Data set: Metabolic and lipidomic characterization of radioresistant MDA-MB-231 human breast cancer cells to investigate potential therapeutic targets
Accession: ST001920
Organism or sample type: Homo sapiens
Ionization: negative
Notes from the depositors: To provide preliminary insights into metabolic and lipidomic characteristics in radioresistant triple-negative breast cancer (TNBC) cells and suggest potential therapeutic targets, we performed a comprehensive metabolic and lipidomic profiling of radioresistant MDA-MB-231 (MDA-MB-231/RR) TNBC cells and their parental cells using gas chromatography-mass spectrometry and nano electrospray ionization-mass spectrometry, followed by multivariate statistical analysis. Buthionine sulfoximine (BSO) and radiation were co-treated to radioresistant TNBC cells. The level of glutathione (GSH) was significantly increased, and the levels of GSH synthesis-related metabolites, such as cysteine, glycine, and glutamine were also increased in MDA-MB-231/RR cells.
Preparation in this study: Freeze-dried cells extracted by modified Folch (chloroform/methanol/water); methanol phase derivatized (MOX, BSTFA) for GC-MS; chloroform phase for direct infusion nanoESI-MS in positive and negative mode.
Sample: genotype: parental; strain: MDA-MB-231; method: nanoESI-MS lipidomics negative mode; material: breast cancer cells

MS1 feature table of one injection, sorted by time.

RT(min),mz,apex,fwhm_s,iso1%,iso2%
1.68,598.3,2.7e3,8,-,-
1.68,838.5,1.9e3,8,-,-
1.68,1067.8,1.9e3,8,82,-
1.68,614.5,2.7e3,7,-,-
1.68,775.8,2.6e3,2,-,-
1.68,831.4,2.3e3,4,-,-
1.68,567.6,2.0e3,1,-,-
1.68,606.9,4.6e3,6,-,-
1.68,835.8,3.7e3,3,-,-
1.68,533.1,2.5e3,6,-,-
1.68,635.1,2.2e3,7,-,-
1.68,804.5,1.9e3,6,-,-
1.68,569.4,1.9e3,1,-,-
1.69,614.1,3.4e3,10,-,-
1.69,510.2,2.8e3,11,-,-
1.69,626.1,2.2e3,9,-,-
1.69,1065.6,2.0e3,4,-,-
1.69,886.6,4.7e3,4,-,-
1.69,611.5,4.3e3,2,-,-
1.69,557.0,3.8e3,2,-,-
1.69,552.2,3.2e3,6,-,-
1.69,592.9,2.5e3,3,-,-
1.69,1066.5,2.4e3,4,-,-
1.69,591.5,2.3e3,2,-,-
1.69,719.6,2.2e3,8,-,-
1.69,606.1,2.3e3,5,-,-
1.69,888.3,1.9e3,1,-,-
1.69,578.3,4.3e3,5,-,-
1.69,594.8,2.6e3,1,-,-
1.69,805.2,2.2e3,1,-,-
1.69,559.2,4.4e3,2,-,-
1.69,862.8,2.7e3,1,-,-
1.69,631.9,2.4e3,5,-,-
1.69,792.5,2.2e3,6,-,-
1.69,773.8,1.8e3,2,-,-
1.70,587.6,4.6e3,5,-,-
1.70,633.0,2.3e3,2,-,-
1.70,819.5,2.3e3,3,-,-
1.70,1012.9,1.8e3,4,84,-
1.70,807.7,4.7e3,8,-,-
1.70,615.7,3.8e3,1,-,-
1.70,746.6,2.7e3,5,-,-
1.70,577.5,2.0e3,2,-,-
1.70,633.4,1.9e3,1,-,-
1.70,886.6,4.6e3,6,-,-
1.70,590.1,3.9e3,7,-,-
1.70,836.5,3.2e3,5,-,-
1.70,552.3,2.9e3,2,-,-
1.70,809.3,2.3e3,3,-,-
1.70,538.2,4.6e3,12,-,-
1.70,844.5,2.6e3,2,-,-
1.70,549.9,2.5e3,1,-,-
1.70,632.8,2.5e3,5,-,-
1.70,1068.7,2.2e3,2,-,-
1.70,569.5,2.1e3,1,-,-
1.71,588.0,4.0e3,2,-,-
1.71,597.1,3.0e3,6,-,-
1.71,628.2,1.9e3,8,60,-
1.71,630.3,2.9e3,6,-,-
1.71,580.8,2.6e3,8,-,-
1.71,812.5,2.3e3,8,-,-
1.71,619.0,2.1e3,7,-,-
1.71,507.2,2.0e3,2,-,-
1.71,509.4,4.1e3,2,-,-
1.71,538.6,3.6e3,4,-,-
1.71,589.0,3.2e3,13,-,-
1.71,616.9,2.7e3,7,-,-
1.71,613.9,2.6e3,3,-,-
1.71,791.4,2.1e3,14,-,-
1.71,1062.4,2.1e3,2,-,-
1.71,834.1,2.1e3,3,-,-
1.71,810.4,2.7e3,14,-,-
1.71,834.8,2.5e3,2,-,-
1.71,889.5,2.4e3,8,-,-
1.71,630.0,2.3e3,6,-,-
1.71,831.5,2.2e3,3,-,-
1.71,548.8,2.2e3,2,-,-
1.71,666.2,2.0e3,7,-,-
1.72,835.6,4.7e3,10,-,-
1.72,567.2,4.0e3,5,-,-
1.72,557.2,3.3e3,10,-,-
1.72,591.7,2.5e3,2,-,-
1.72,1039.7,2.2e3,3,97,-
1.72,722.6,2.0e3,6,-,-
1.72,590.3,4.5e3,12,-,-
1.72,809.2,2.8e3,7,-,-
1.72,626.3,2.1e3,1,64,-
1.72,1038.7,1.9e3,7,-,-
1.72,819.5,2.4e3,4,64,-
1.72,569.2,2.4e3,5,-,-
1.72,1064.5,2.1e3,14,81,-
1.72,1085.8,2.0e3,1,69,-
1.72,1014.4,1.8e3,2,-,-
1.72,863.7,4.8e3,1,62,-
1.72,761.5,4.2e3,4,-,-
1.72,540.2,3.2e3,6,-,-
1.72,640.0,2.8e3,7,-,-
1.72,834.5,2.8e3,5,-,-
1.72,776.6,2.5e3,4,-,-
1.72,605.0,1.8e3,1,-,-
1.72,511.0,4.3e3,9,-,-
1.72,592.2,4.2e3,9,-,-
1.72,818.5,3.8e3,5,65,-
1.72,550.1,3.6e3,6,-,-
1.72,567.7,3.4e3,3,-,-
1.72,911.6,2.2e3,2,-,-
1.73,559.5,4.3e3,2,-,-
1.73,835.9,3.1e3,2,71,-
1.73,560.4,3.0e3,2,-,-
1.73,835.1,2.5e3,3,-,-
1.73,642.2,1.8e3,1,-,-
1.73,616.1,5.0e3,10,-,-
1.73,861.6,3.5e3,8,-,-
1.73,758.2,3.4e3,9,-,-
1.73,576.2,3.1e3,5,-,-
1.73,580.2,3.1e3,7,-,-
1.73,599.9,2.6e3,6,-,-
1.73,806.8,2.4e3,3,-,-
1.73,640.1,2.3e3,5,-,-
1.73,636.8,2.1e3,4,-,-
1.73,745.7,2.1e3,6,-,-
1.73,619.0,2.1e3,12,-,-
1.73,1042.5,2.1e3,4,69,-
1.73,815.4,2.0e3,3,-,-
1.73,567.2,3.5e3,8,-,-
1.73,587.7,3.2e3,2,-,-
1.73,810.0,2.7e3,18,58,-
1.73,762.5,2.4e3,11,-,-
1.73,1038.4,2.2e3,15,-,-
1.73,749.7,2.1e3,7,-,-
1.73,638.6,2.1e3,15,-,-
1.73,634.4,2.0e3,11,-,-
1.73,792.4,1.9e3,1,-,-
1.73,785.1,3.6e3,5,-,-
1.73,806.6,3.0e3,5,-,-
1.73,577.3,2.7e3,1,-,-
1.73,632.3,2.6e3,15,-,-
1.73,556.3,2.2e3,6,-,-
1.73,549.2,2.2e3,8,-,-
1.73,623.9,2.2e3,15,-,-
1.73,484.2,2.2e3,5,-,-
1.73,633.9,2.1e3,9,-,-
1.73,804.5,2.1e3,3,-,-
1.73,666.3,2.0e3,4,-,-
1.73,744.8,2.0e3,2,-,-
1.73,1014.6,1.8e3,5,-,-
1.74,611.1,5.0e3,12,-,-
1.74,588.3,3.5e3,2,-,-
1.74,581.8,2.6e3,1,-,-
1.74,596.9,2.6e3,3,-,-
1.74,1012.7,2.3e3,2,-,-
1.74,837.5,2.0e3,10,-,-
1.74,717.5,2.0e3,1,-,-
1.74,837.5,1.9e3,8,-,-
1.74,595.7,3.3e3,1,-,-
1.74,834.5,2.8e3,6,-,-
1.74,626.2,2.6e3,11,-,-
1.74,883.7,2.0e3,6,-,-
1.74,640.7,1.8e3,4,-,-
1.74,561.8,4.4e3,2,-,-
1.74,748.7,3.3e3,1,-,-
1.74,790.8,3.2e3,1,-,-
1.74,630.7,2.8e3,4,-,-
1.74,805.5,2.8e3,8,-,-
1.74,746.6,2.5e3,4,-,-
1.74,1038.4,2.4e3,4,-,-
1.74,1041.0,2.2e3,6,78,-
1.74,773.6,2.1e3,7,-,-
1.74,608.5,5.0e3,2,-,-
1.74,863.6,4.8e3,2,-,-
1.74,557.1,3.4e3,2,-,-
1.74,831.6,2.5e3,4,-,-
1.74,716.7,2.0e3,1,-,-
1.74,511.3,4.3e3,1,-,-
1.74,818.4,3.5e3,4,-,-
1.74,537.8,3.1e3,1,-,-
1.74,550.1,3.1e3,9,-,-
1.74,648.3,2.4e3,3,-,-
1.74,508.4,2.1e3,2,-,-
1.74,840.5,1.9e3,2,-,-
1.74,884.6,1.9e3,7,-,-
1.74,890.7,1.9e3,4,-,-
1.75,887.8,4.6e3,2,-,-
1.75,509.3,4.0e3,1,-,-
1.75,790.6,3.5e3,1,-,-
1.75,1088.4,2.0e3,2,86,-
1.75,550.6,2.6e3,1,-,-
1.75,861.9,2.3e3,1,55,-
1.75,764.6,2.0e3,6,-,-
1.75,718.6,3.7e3,7,-,-
1.75,836.5,3.7e3,7,-,-
1.75,552.2,2.9e3,3,-,-
1.75,635.0,2.2e3,10,-,-
1.75,844.5,2.2e3,7,-,-
1.75,748.6,3.9e3,6,-,-
1.75,888.6,2.8e3,5,-,-
1.75,615.4,2.4e3,2,-,-
1.75,533.2,2.3e3,3,-,-
1.75,792.5,2.0e3,7,-,-
1.75,534.5,4.3e3,2,-,-
1.75,838.6,2.1e3,5,-,-
1.75,637.5,2.1e3,5,-,-
1.75,506.9,1.9e3,3,-,-
1.76,747.6,4.5e3,1,-,-
1.76,578.3,4.3e3,1,-,-
1.76,588.1,4.2e3,14,-,-
1.76,606.3,2.3e3,1,-,-
1.76,642.3,2.3e3,7,-,-
1.76,1015.5,2.0e3,3,-,-
1.76,820.5,1.9e3,5,-,-
1.76,607.0,3.8e3,9,-,-
1.76,864.6,3.6e3,6,-,-
1.76,633.0,2.8e3,10,-,-
1.76,581.0,2.8e3,6,-,-
1.76,630.9,2.6e3,14,-,-
1.76,597.7,2.3e3,2,-,-
1.76,589.6,2.2e3,3,-,-
1.76,721.6,2.1e3,7,-,-
1.76,511.2,4.1e3,2,-,-
1.76,552.1,2.7e3,4,-,-
1.76,1088.5,1.9e3,9,-,-
1.77,595.9,3.8e3,2,-,-
1.77,836.7,3.3e3,3,-,-
1.77,577.7,3.0e3,1,-,-
1.77,719.6,2.7e3,7,66,-
1.77,601.1,2.2e3,10,-,-
1.77,816.5,2.1e3,4,-,-
1.77,913.6,1.9e3,3,-,-
1.77,559.5,4.6e3,4,-,-
1.77,583.6,4.2e3,5,-,-
1.77,748.6,3.9e3,6,-,-
1.77,576.0,3.3e3,10,-,-
1.77,618.1,2.6e3,12,-,-
1.77,806.6,2.6e3,11,-,-
1.77,1066.4,2.0e3,6,93,-
1.77,600.5,2.0e3,6,-,-
1.77,1014.4,1.9e3,7,-,-
1.77,842.5,1.9e3,5,59,-
1.77,1066.6,1.9e3,4,97,-
1.77,539.3,5.0e3,2,-,-
1.77,761.4,4.5e3,5,-,-
1.77,538.1,4.4e3,7,-,-
1.77,556.9,3.8e3,8,-,-
1.77,560.0,3.7e3,9,-,-
1.77,718.6,3.3e3,9,-,-
1.77,598.1,2.6e3,3,-,-
1.77,622.1,1.8e3,14,-,-
1.77,616.3,4.2e3,1,-,-
1.77,576.0,2.9e3,5,-,-
1.77,776.7,2.3e3,3,-,-
1.77,833.9,2.1e3,1,-,-
1.77,507.1,2.1e3,5,-,-
1.77,821.6,1.8e3,6,-,-
1.77,548.2,1.8e3,13,-,-
1.77,863.6,4.2e3,2,-,-
1.77,790.5,3.7e3,9,48,-
1.77,556.3,2.4e3,4,-,-
1.77,615.2,2.2e3,3,-,-
1.77,805.8,2.0e3,2,-,-
1.78,596.4,4.6e3,1,-,-
1.78,747.5,4.6e3,2,-,-
1.78,540.2,3.0e3,7,-,-
1.78,746.5,2.3e3,9,-,-
1.78,1065.3,2.2e3,13,-,-
1.78,597.7,2.0e3,6,-,-
1.78,618.5,1.9e3,2,-,-
1.78,508.1,1.8e3,4,-,-
1.78,835.6,4.6e3,5,-,-
1.78,566.8,3.2e3,3,-,-
1.78,633.8,1.9e3,5,-,-
1.78,1062.4,1.9e3,4,104,-
1.78,745.5,1.8e3,2,-,-
1.78,775.8,2.8e3,1,-,-
1.78,581.8,2.4e3,7,-,-
1.78,838.7,2.2e3,2,-,-
1.78,837.6,1.9e3,7,-,-
1.78,578.2,4.3e3,1,-,-
1.78,607.0,4.2e3,8,-,-
1.78,557.9,2.8e3,15,-,-
1.78,774.6,2.3e3,6,-,-
1.78,750.6,2.2e3,4,-,-
1.78,634.6,2.2e3,23,-,-
1.79,886.6,4.3e3,2,-,-
1.79,589.7,2.9e3,2,-,-
1.79,831.7,2.4e3,10,-,-
1.79,1041.4,2.3e3,6,-,-
1.79,599.1,1.9e3,4,-,-
1.79,818.4,3.5e3,4,-,-
1.79,612.7,3.4e3,4,-,-
1.79,773.7,2.1e3,10,-,-
1.79,722.7,1.9e3,3,-,-
1.79,635.2,1.8e3,4,-,-
1.79,612.5,4.2e3,21,60,-
1.79,807.3,4.0e3,3,-,-
1.79,569.1,2.4e3,7,-,-
1.79,1066.6,2.3e3,7,-,-
1.79,581.5,1.9e3,2,-,-
1.79,785.2,4.8e3,7,-,-
1.79,758.1,3.9e3,12,-,-
1.79,759.2,3.2e3,6,-,-
1.79,776.6,2.5e3,2,56,-
1.79,862.6,2.3e3,5,-,-
1.79,792.5,2.2e3,5,69,-
1.79,508.2,2.2e3,5,-,-
1.79,750.5,2.1e3,7,-,-
1.79,749.6,1.8e3,5,-,-
1.79,732.3,1.8e3,10,-,-
1.80,596.5,3.3e3,2,-,-
1.80,889.7,3.2e3,9,-,-
1.80,534.1,2.6e3,4,-,-
1.80,1059.6,2.2e3,2,-,-
1.80,816.5,2.1e3,12,-,-
1.80,538.1,4.2e3,4,-,-
1.80,534.3,2.9e3,1,-,-
1.80,1013.7,2.2e3,1,-,-
1.80,596.0,3.9e3,3,-,-
1.80,595.7,3.4e3,4,-,-
1.80,593.4,3.2e3,5,-,-
1.80,551.2,3.1e3,14,-,-
1.80,810.6,2.4e3,13,80,-
1.80,820.8,1.8e3,1,75,-
1.80,578.0,4.6e3,12,56,-
1.80,886.6,4.4e3,4,-,-
1.80,1040.5,2.8e3,7,-,-
1.80,744.7,2.7e3,1,-,-
1.80,581.1,2.6e3,7,-,-
1.80,804.4,2.4e3,6,-,-
1.80,609.3,4.9e3,3,-,-
1.80,761.0,4.6e3,7,-,-
1.80,888.7,3.9e3,4,-,-
1.80,556.9,3.6e3,9,-,-
1.80,864.7,3.4e3,6,-,-
1.80,784.7,2.6e3,3,-,-
1.80,576.3,2.5e3,3,-,-
1.80,623.3,2.1e3,7,-,-
1.80,639.5,1.9e3,1,-,-
1.81,834.7,3.1e3,3,-,-
1.81,836.2,2.8e3,1,-,-
1.81,1067.6,2.0e3,4,-,-
1.81,606.8,4.7e3,3,-,-
1.81,789.4,4.3e3,15,-,-
1.81,558.4,3.4e3,4,-,-
1.81,577.2,2.7e3,7,-,-
1.81,623.2,2.5e3,8,-,-
1.81,722.4,2.2e3,4,-,-
1.81,590.4,2.9e3,2,-,-
1.81,577.7,3.7e3,3,-,-
1.81,861.6,3.4e3,5,-,-
1.81,509.4,3.3e3,1,-,-
1.81,598.2,3.0e3,6,-,-
1.81,775.6,2.6e3,4,-,-
1.82,560.4,3.8e3,2,-,-
1.82,758.5,3.1e3,7,-,-
1.82,808.8,3.1e3,6,-,-
1.82,606.2,2.5e3,4,-,-
1.82,634.6,1.9e3,2,-,-
1.82,597.2,3.4e3,11,-,-
1.82,742.6,1.9e3,4,-,-
1.82,539.2,4.8e3,11,42,27
1.82,578.0,4.8e3,9,-,-
1.82,819.4,2.7e3,5,-,-
1.82,716.6,2.4e3,7,-,-
1.82,1040.5,2.3e3,5,-,-
1.82,1063.5,2.0e3,9,-,-
1.82,583.2,5.1e3,2,-,-
1.82,588.0,4.1e3,10,-,-
1.82,789.9,3.6e3,2,-,-
1.82,570.2,2.5e3,2,-,-
1.82,776.4,2.5e3,6,-,-
1.82,889.7,2.5e3,5,-,-
1.82,577.5,2.4e3,3,-,-
1.82,606.2,2.2e3,3,-,-
1.82,812.3,2.1e3,8,71,-
1.82,553.1,2.0e3,3,-,-
1.83,611.9,3.8e3,8,-,-
1.83,580.3,3.3e3,10,-,-
1.83,617.1,3.1e3,10,-,-
1.83,861.4,2.2e3,1,87,-
1.83,721.6,1.9e3,6,-,-
1.83,596.2,5.0e3,8,-,-
1.83,579.7,2.7e3,4,-,-
1.83,1062.6,2.1e3,6,-,-
1.83,512.5,1.9e3,1,-,-
1.83,624.4,1.9e3,10,58,-
1.83,759.7,5.0e3,4,-,-
1.83,595.2,5.0e3,13,-,-
1.83,592.1,4.6e3,4,-,-
1.83,808.2,4.4e3,16,-,-
1.83,589.6,2.5e3,4,-,-
1.83,620.2,2.5e3,3,-,-
1.83,1065.2,1.9e3,5,-,-
1.83,1039.5,1.8e3,5,-,-
1.83,806.8,3.1e3,4,-,-
1.83,810.2,2.7e3,11,-,-
1.83,569.2,2.5e3,7,-,-
1.83,865.6,2.2e3,3,-,-
1.83,1064.6,2.1e3,4,-,-
1.83,834.8,2.0e3,2,-,-
1.83,777.5,2.0e3,11,76,-
1.83,763.4,1.9e3,2,-,-
